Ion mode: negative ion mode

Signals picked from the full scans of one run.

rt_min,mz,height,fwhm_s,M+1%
17.18,486.296,5.1e0,9,-
17.19,113.992,1.1e1,9,-
17.19,927.249,5.1e0,10,-
17.19,184.003,4.1e0,6,-
17.19,401.080,2.0e0,6,-
17.21,169.877,1.0e1,18,-
17.21,262.788,6.1e0,10,-
17.21,185.866,5.1e0,6,-
17.21,562.958,2.0e0,12,-
17.23,117.077,4.1e0,6,-
17.23,137.026,4.1e0,8,-
17.23,100.898,3.0e0,8,-
17.23,714.254,2.0e0,9,-
17.24,144.922,2.1e1,16,19
17.26,293.184,4.8e1,5,-
17.26,309.184,7.3e0,8,-
17.26,277.139,5.1e0,10,-
17.26,160.898,5.1e0,10,-
17.28,116.301,3.0e0,6,-
17.30,117.923,4.1e1,39,-
17.30,199.853,2.2e1,7,-
17.30,294.183,9.3e0,6,-
17.30,790.201,4.1e0,8,-
17.30,184.989,3.0e0,9,-
17.31,117.268,2.0e0,8,-
17.33,102.936,8.1e0,12,-
17.33,167.876,7.1e0,5,-
17.33,265.149,6.1e0,4,-
17.33,121.033,3.1e0,8,-
17.35,118.928,1.5e1,23,-
17.35,132.923,1.5e1,14,-
17.35,132.991,1.5e1,14,-
17.35,115.007,7.7e0,8,-
17.35,116.038,5.1e0,10,-
17.35,133.925,4.1e0,8,-
17.35,116.757,3.0e0,10,-
17.36,485.282,1.2e1,8,-
17.36,178.846,5.1e0,6,-
17.36,230.983,3.0e0,8,-
17.38,116.093,7.1e0,10,-
17.38,117.022,5.7e0,5,-
17.40,178.837,5.1e0,8,-
17.40,173.081,3.0e0,7,-
17.40,187.132,2.1e0,10,-
17.40,143.074,2.0e0,9,-
17.41,145.920,6.1e0,6,-
17.41,142.880,4.1e0,7,-
17.43,926.254,1.6e1,17,-
17.43,118.250,5.1e0,7,-
17.45,665.187,2.0e0,8,-
17.47,117.054,5.1e0,7,-
17.47,236.816,3.0e0,7,-
17.48,568.974,6.1e0,10,-
17.48,468.976,3.0e0,9,-
17.50,136.897,5.1e0,10,-
17.52,156.897,2.0e0,11,-
17.53,178.847,7.1e0,6,-
17.55,925.239,2.6e1,18,77
17.55,201.861,1.3e1,7,-
17.57,169.874,8.1e0,10,-
17.57,118.994,5.1e0,13,-
17.60,113.927,3.6e1,23,-
17.60,116.191,2.0e1,14,-
17.60,325.192,9.1e0,7,-
17.60,187.888,2.0e0,8,-
17.62,132.923,1.4e1,10,-
17.62,239.055,4.1e0,4,-
17.65,114.938,1.4e1,11,-
17.65,167.880,1.2e1,11,-
17.65,168.992,1.0e1,8,-
17.67,552.869,8.1e0,4,-
17.69,626.876,2.5e1,8,-
17.69,485.294,2.5e1,11,-
17.69,144.922,2.1e1,11,-
17.69,830.852,1.3e1,8,-
17.69,146.968,8.1e0,7,-
17.69,691.555,7.1e0,11,-
17.70,384.940,5.9e1,7,-
17.72,452.926,5.5e1,6,-
17.72,180.973,3.5e1,7,-
17.72,129.978,2.0e1,7,-
17.72,688.829,1.6e1,6,-
17.72,113.992,1.2e1,9,-
17.74,468.898,2.4e1,6,-
17.75,713.192,2.5e1,5,-
17.75,694.869,2.5e1,6,-
17.75,157.015,2.0e1,5,-
17.77,160.914,3.1e1,8,-
17.77,158.913,2.7e1,7,-
17.77,125.929,1.0e1,5,-
17.84,187.944,3.3e1,6,-
17.86,387.798,3.0e1,10,-
17.87,556.706,2.0e1,7,-
17.89,527.706,3.7e1,6,-
17.89,536.733,2.2e1,10,-
17.89,698.569,2.1e1,7,-
17.91,274.859,5.8e1,7,-
17.91,523.714,3.7e1,7,-
17.91,731.568,2.8e1,7,-
17.92,457.785,4.6e1,8,-
